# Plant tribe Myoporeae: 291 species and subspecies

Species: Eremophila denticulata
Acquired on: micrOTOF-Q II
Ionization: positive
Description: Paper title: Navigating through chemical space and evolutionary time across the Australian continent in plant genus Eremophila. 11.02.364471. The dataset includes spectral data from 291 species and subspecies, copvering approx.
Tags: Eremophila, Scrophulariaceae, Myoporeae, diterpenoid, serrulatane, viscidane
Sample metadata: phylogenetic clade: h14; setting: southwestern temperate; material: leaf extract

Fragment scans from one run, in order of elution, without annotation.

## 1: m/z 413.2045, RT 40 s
#Peak m/z,I(rel) [%]
84.0779,7
198.1129,20
214.9135,15
215.9222,7
216.1225,100
216.9484,9
217.1315,15
218.9640,7
232.9303,14
234.1327,69
235.1469,8
301.0896,7
377.1996,7
395.1842,10

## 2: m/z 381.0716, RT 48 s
#Peak m/z,I(rel) [%]
201.0540,13
202.0591,19
203.0532,100
205.0672,3

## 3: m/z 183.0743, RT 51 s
#Peak m/z,I(rel) [%]
61.0298,9
65.0391,7
69.0338,100
71.0119,5
71.0468,7
81.0336,13
83.0469,43
85.0276,33
86.0976,5
87.0447,10
92.0574,5
98.9869,6
99.0424,22
111.0481,11

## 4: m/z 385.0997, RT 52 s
#Peak m/z,I(rel) [%]
203.0521,22
205.0681,100
206.0687,9

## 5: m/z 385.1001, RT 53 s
#Peak m/z,I(rel) [%]
138.0549,3
201.0367,3
203.0545,25
205.0688,100
206.0715,9
225.1779,3

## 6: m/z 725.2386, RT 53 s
#Peak m/z,I(rel) [%]
123.0444,16
137.0594,6
145.0512,4
147.0420,6
163.0580,6
165.0555,69
166.0615,5
183.0660,100
184.0690,12
201.0751,15
267.0850,9
309.0912,7
327.1102,8
365.1108,14

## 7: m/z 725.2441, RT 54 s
#Peak m/z,I(rel) [%]
123.0429,7
145.0459,4
147.0452,6
163.0586,6
165.0554,51
166.0597,4
183.0653,100
184.0717,12
201.0761,9
267.0890,11
309.1049,4
325.1232,5
345.1131,5
365.1054,10

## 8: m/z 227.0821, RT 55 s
#Peak m/z,I(rel) [%]
77.0373,17
79.0553,12
91.0551,19
93.0687,50
103.0537,28
107.0505,16
119.0993,10
121.0641,100
131.0488,16
131.0810,23
145.1013,13
149.0596,47
159.0391,10
177.0643,15

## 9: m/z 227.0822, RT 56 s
#Peak m/z,I(rel) [%]
77.0375,28
79.0534,11
81.0690,21
91.0541,23
93.0694,55
103.0571,21
105.0687,20
107.0481,9
121.0658,100
122.0635,11
131.0471,9
131.0848,18
149.0600,65
149.1016,16

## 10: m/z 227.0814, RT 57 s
#Peak m/z,I(rel) [%]
79.0528,25
81.0689,13
91.0544,33
93.0711,49
95.0454,8
103.0539,28
105.0723,11
121.0643,100
122.0610,11
131.0494,21
133.1109,8
147.0412,8
149.0612,63
159.0417,10

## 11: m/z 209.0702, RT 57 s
#Peak m/z,I(rel) [%]
77.0420,14
79.0546,9
80.0594,6
81.0694,10
91.0524,37
93.0694,24
94.0725,5
103.0539,29
105.0717,6
121.0648,100
123.0480,5
131.0420,6
149.0582,28
150.0647,10

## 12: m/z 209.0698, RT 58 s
#Peak m/z,I(rel) [%]
77.0358,30
79.0539,12
81.0353,6
91.0557,23
93.0704,39
94.0725,6
103.0518,24
105.0696,6
119.0554,7
121.0653,100
131.0549,7
147.0453,6
149.0577,41
150.0821,9
